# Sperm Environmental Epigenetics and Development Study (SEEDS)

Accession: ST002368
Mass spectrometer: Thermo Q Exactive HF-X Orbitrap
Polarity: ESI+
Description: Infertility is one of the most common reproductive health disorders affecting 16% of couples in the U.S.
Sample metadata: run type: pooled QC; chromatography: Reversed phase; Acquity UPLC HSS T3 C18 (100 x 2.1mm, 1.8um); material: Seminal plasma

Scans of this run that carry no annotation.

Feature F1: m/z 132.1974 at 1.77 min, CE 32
69.070 10
86.097 100
87.101 3

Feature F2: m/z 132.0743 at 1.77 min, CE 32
69.070 10
86.097 100

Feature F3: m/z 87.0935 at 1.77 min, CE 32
54.006 3
57.058 9
58.061 12
59.069 6
69.070 10
70.073 100

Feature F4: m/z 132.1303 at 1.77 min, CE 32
69.070 9
86.096 100
87.100 3

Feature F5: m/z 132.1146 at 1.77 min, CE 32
69.070 10
86.096 100

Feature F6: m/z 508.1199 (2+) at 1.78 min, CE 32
113.035 21
115.039 10
133.050 23
198.029 11
207.035 7
208.037 8
211.003 8
223.004 7
263.010 13
264.051 100
264.554 13
281.019 8
333.053 6
350.064 6
375.094 6
391.091 13
393.106 7
395.052 24
460.107 6
461.096 9
478.123 39
527.092 6

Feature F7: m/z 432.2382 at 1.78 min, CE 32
56.965 5
83.976 3
100.872 2
137.871 2
140.037 3
170.049 8
171.033 3
187.107 2
188.059 16
189.044 4
206.070 32
224.080 8
282.078 3
284.112 3
301.067 4
301.144 59
319.154 100
414.122 6

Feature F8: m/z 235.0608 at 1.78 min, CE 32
70.065 1
175.001 1
193.014 2
235.061 100

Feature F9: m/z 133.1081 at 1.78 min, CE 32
69.070 2
70.073 9
86.096 25
87.100 100
133.104 4

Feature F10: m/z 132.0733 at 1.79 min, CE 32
69.070 10
86.096 100

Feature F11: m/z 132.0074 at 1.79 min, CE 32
69.070 8
86.096 100

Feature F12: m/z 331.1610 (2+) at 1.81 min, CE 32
72.081 86
84.081 22
85.040 7
88.039 49
101.070 12
127.050 17
129.102 100
134.045 11
145.061 26
173.055 21
209.092 14
221.068 9
222.124 8
226.118 32
239.150 26
240.134 35
243.577 9
262.139 22
372.187 26
373.173 44
374.174 7
390.198 24

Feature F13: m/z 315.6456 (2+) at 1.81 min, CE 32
70.065 100
84.044 14
86.096 11
102.055 6
112.088 8
116.071 47
196.060 5
199.071 4
212.104 5
226.597 8
227.067 5
249.602 9
287.128 5
297.114 4
301.058 5
355.169 5
383.168 15
426.207 5
469.218 4
497.206 24
498.198 31
499.189 6

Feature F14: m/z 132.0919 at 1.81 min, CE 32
69.070 8
86.096 100

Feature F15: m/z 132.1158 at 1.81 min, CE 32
69.070 9
86.096 100
87.100 3

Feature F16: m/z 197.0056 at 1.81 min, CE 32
130.982 62
197.007 100

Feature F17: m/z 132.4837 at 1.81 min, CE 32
69.070 10
86.096 100
87.100 6

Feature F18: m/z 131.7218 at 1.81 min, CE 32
69.070 9
86.096 100

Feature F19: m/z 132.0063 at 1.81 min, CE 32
69.070 9
86.096 100

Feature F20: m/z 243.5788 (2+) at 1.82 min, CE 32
70.065 3
72.081 2
84.044 11
102.055 4
104.107 9
110.072 2
148.550 7
157.555 8
163.555 5
172.560 11
186.066 5
195.071 3
206.064 4
212.063 7
221.068 100
221.570 15
226.066 13
230.074 2
235.066 9
243.580 10
296.092 3
328.082 4

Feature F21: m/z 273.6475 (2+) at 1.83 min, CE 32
70.029 74
72.081 53
74.023 17
84.044 13
84.081 33
101.071 23
127.050 9
129.102 100
130.087 25
145.061 22
147.113 24
157.097 16
169.954 9
173.056 18
226.118 45
240.134 18
257.161 20
258.144 53
273.647 9
275.172 18
374.239 12
431.262 38

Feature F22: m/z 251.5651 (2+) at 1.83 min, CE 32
59.037 15
70.029 12
72.081 8
84.044 45
85.029 8
88.039 28
102.055 74
155.043 10
162.043 9
187.108 7
194.052 8
205.044 13
220.049 24
229.055 100
229.556 19
268.039 7
311.033 7
326.045 10
328.058 27
352.059 7
356.054 14
369.082 11

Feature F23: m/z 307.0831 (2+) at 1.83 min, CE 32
70.065 11
76.039 15
84.044 80
116.071 5
130.050 100
131.045 10
140.016 6
162.023 8
177.033 27
179.049 16
199.072 5
209.005 5
211.022 8
231.043 37
235.020 17
243.044 10
257.078 9
275.567 11
298.570 6
307.085 5
355.074 25
409.084 5

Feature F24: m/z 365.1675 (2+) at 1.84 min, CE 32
70.029 9
70.065 100
87.056 42
88.040 23
98.024 11
112.087 9
113.035 10
116.071 66
184.073 7
212.067 15
221.068 47
235.069 12
243.579 50
255.110 7
272.136 8
318.620 7
339.628 7
348.143 18
356.659 7
386.216 13
501.241 18
615.268 8

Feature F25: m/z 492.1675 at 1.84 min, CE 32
129.136 5
173.032 10
176.067 13
191.041 28
219.072 8
229.057 8
251.165 6
316.087 8
328.079 10
347.131 23
377.143 17
444.137 7
462.155 20
472.165 10
492.166 100

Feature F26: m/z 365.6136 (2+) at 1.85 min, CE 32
70.029 12
70.065 100
87.055 44
88.039 27
98.024 13
112.087 10
116.071 76
138.055 22
168.066 10
184.072 8
212.066 11
221.068 35
235.066 9
243.579 40
246.073 9
318.629 8
348.141 15
348.644 10
501.238 20
581.201 13
598.233 7
615.268 11

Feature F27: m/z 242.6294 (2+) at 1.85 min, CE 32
60.045 40
86.097 49
87.055 9
104.107 20
110.071 43
128.107 13
129.067 7
155.119 7
156.077 52
166.071 8
173.129 100
174.132 7
183.912 12
198.087 12
220.120 17
221.069 24
221.107 13
225.088 7
248.115 23
249.099 36
266.124 19
267.109 36

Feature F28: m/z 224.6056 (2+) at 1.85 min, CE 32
84.045 3
187.108 5
207.032 9
208.033 14
209.032 7
210.012 5
211.011 3
221.104 2
226.123 3
227.042 100
228.022 18
229.006 13

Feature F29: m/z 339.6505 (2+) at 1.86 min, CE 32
82.029 46
84.045 27
84.081 25
100.039 11
102.054 16
106.050 22
128.034 65
129.102 100
216.135 20
221.067 16
222.117 10
227.103 11
229.082 10
236.114 31
243.579 23
245.119 50
245.619 12
254.125 19
316.650 25
317.149 11
378.198 31
507.234 21

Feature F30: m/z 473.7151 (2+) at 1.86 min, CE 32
70.065 23
84.045 15
84.081 19
88.040 51
129.069 13
129.102 72
133.061 100
186.124 27
209.057 12
226.081 16
227.067 32
244.092 65
261.155 21
370.217 14
445.241 49
456.199 32
456.696 12
465.200 15
473.711 19
532.267 19
703.338 66
704.345 15

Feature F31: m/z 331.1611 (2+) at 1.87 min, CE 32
72.081 94
84.081 21
85.039 11
88.039 49
101.071 11
127.051 17
129.102 100
134.045 13
145.061 20
171.149 19
173.055 18
199.143 10
209.092 13
226.119 39
239.150 25
240.133 33
262.140 24
270.129 9
272.124 10
372.187 26
373.175 42
390.198 24

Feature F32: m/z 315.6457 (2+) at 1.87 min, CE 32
70.065 100
71.069 4
84.044 14
102.055 9
112.087 7
115.087 3
116.071 50
196.095 10
226.599 11
249.600 8
255.107 4
301.059 4
355.173 5
383.167 14
384.171 4
426.206 6
469.210 4
497.212 22
498.199 36
499.195 7
501.240 3
516.206 4

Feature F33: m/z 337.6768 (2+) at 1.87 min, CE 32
72.081 63
84.044 95
84.081 43
101.071 24
102.055 31
129.069 13
129.102 89
130.086 44
132.103 13
147.113 61
181.061 23
226.072 11
226.124 17
227.064 13
239.151 12
240.134 19
257.161 29
258.145 100
275.172 26
336.166 10
355.161 42
431.260 23

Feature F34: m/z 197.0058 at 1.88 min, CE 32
169.091 78
197.007 100

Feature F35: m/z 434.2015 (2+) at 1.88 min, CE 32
84.044 11
84.081 24
110.071 65
120.066 9
129.102 64
156.077 5
221.103 8
222.125 8
239.113 11
240.136 15
249.097 7
257.123 12
355.160 9
360.675 15
361.167 6
374.674 9
375.164 5
383.674 8
425.195 17
425.692 15
434.201 100
628.260 5

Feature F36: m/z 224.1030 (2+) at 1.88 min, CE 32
110.071 7
136.076 8
176.083 5
207.032 2
208.033 11
210.012 4
215.588 2
221.103 11
226.043 100
227.040 6
228.022 8
249.099 6

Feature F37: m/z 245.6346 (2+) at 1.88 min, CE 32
56.050 5
70.065 11
74.061 16
84.044 12
86.096 75
104.107 11
112.087 7
113.035 100
114.038 7
116.070 6
175.120 11
183.113 11
183.912 6
186.077 5
186.993 6
200.128 5
201.123 20
227.939 6
229.118 18
230.981 7
274.188 19
389.213 10

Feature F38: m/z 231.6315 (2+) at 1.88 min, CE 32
56.965 5
72.937 9
84.081 3
86.096 100
90.948 4
101.964 4
122.976 4
133.954 3
140.986 4
145.954 8
150.971 6
168.981 13
174.023 3
186.020 7
186.991 25
188.037 11
189.982 4
204.033 6
205.002 6
212.970 6
213.923 3
248.991 13

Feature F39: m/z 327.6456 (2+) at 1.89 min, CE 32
84.044 16
86.097 42
102.055 20
110.058 27
128.071 11
132.101 8
153.066 14
165.055 14
166.059 11
181.062 8
183.084 8
194.092 14
197.025 16
198.034 10
199.071 100
215.034 10
236.103 12
264.099 14
281.122 24
282.110 19
309.118 38
310.109 61

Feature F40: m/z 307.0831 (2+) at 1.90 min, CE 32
70.065 6
76.039 14
84.045 73
86.097 50
102.055 4
130.050 100
131.046 9
140.016 6
145.062 5
162.022 6
177.032 26
179.048 15
209.003 5
231.044 30
235.020 17
243.044 10
247.077 4
257.078 8
265.029 5
267.055 6
275.568 11
355.070 22

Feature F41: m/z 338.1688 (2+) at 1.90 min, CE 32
70.029 11
72.081 76
84.044 95
84.081 40
101.071 21
102.055 25
129.102 76
130.086 34
147.113 61
181.061 17
226.015 16
226.118 10
227.066 15
240.134 17
257.159 19
258.145 100
275.170 28
284.086 13
320.653 15
355.162 56
383.159 13
431.259 22

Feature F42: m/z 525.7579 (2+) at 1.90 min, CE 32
84.044 10
84.081 4
101.071 11
110.071 21
129.066 4
129.103 6
176.066 5
181.061 3
197.105 3
221.103 4
227.068 7
244.097 3
355.127 7
404.218 4
431.273 17
481.236 5
481.726 4
482.153 9
490.236 3
517.252 7
525.758 100
568.332 9

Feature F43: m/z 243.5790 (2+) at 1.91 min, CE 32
61.016 7
61.023 6
83.059 5
86.097 16
87.055 6
104.107 69
110.072 16
124.037 7
129.066 22
129.997 5
143.032 12
156.077 4
176.068 5
181.061 8
183.075 5
221.067 7
225.090 10
226.069 100
227.066 19
229.004 5

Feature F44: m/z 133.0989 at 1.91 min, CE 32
86.097 24
87.100 100

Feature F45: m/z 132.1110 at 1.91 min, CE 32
86.096 100
87.099 2

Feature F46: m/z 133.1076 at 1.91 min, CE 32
86.097 24
87.100 100
133.105 4

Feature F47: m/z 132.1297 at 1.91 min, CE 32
86.096 100
87.100 3

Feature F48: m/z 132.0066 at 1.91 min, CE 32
86.096 100

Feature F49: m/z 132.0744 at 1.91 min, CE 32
86.096 100

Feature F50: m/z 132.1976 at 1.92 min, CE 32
86.096 100
87.100 4

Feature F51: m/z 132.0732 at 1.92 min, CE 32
86.096 100

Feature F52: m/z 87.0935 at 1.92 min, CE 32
53.003 54
54.006 71
69.070 81
70.074 100

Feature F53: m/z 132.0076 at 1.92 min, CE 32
86.096 100

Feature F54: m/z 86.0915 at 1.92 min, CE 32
53.003 100
69.070 42

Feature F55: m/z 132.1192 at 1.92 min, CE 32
86.097 100
87.100 2

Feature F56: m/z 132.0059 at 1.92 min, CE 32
86.096 100

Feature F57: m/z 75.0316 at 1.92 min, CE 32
55.055 20
55.934 13
56.943 56
56.965 21
57.034 100
57.053 17
58.029 25
58.037 17
72.937 45

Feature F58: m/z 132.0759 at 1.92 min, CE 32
86.096 100

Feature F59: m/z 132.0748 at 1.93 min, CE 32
86.096 100

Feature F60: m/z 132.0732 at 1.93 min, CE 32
86.096 100

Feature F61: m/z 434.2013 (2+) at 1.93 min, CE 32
84.045 15
84.081 29
101.071 6
110.071 70
120.066 7
129.102 67
156.077 7
221.105 8
222.125 8
239.114 15
240.135 17
257.125 14
321.158 9
352.164 6
355.162 9
360.674 15
374.672 12
383.680 8
403.201 7
425.196 21
425.690 15
434.202 100

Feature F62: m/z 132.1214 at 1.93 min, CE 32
86.096 100
87.101 3

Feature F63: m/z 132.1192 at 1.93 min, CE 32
86.096 100
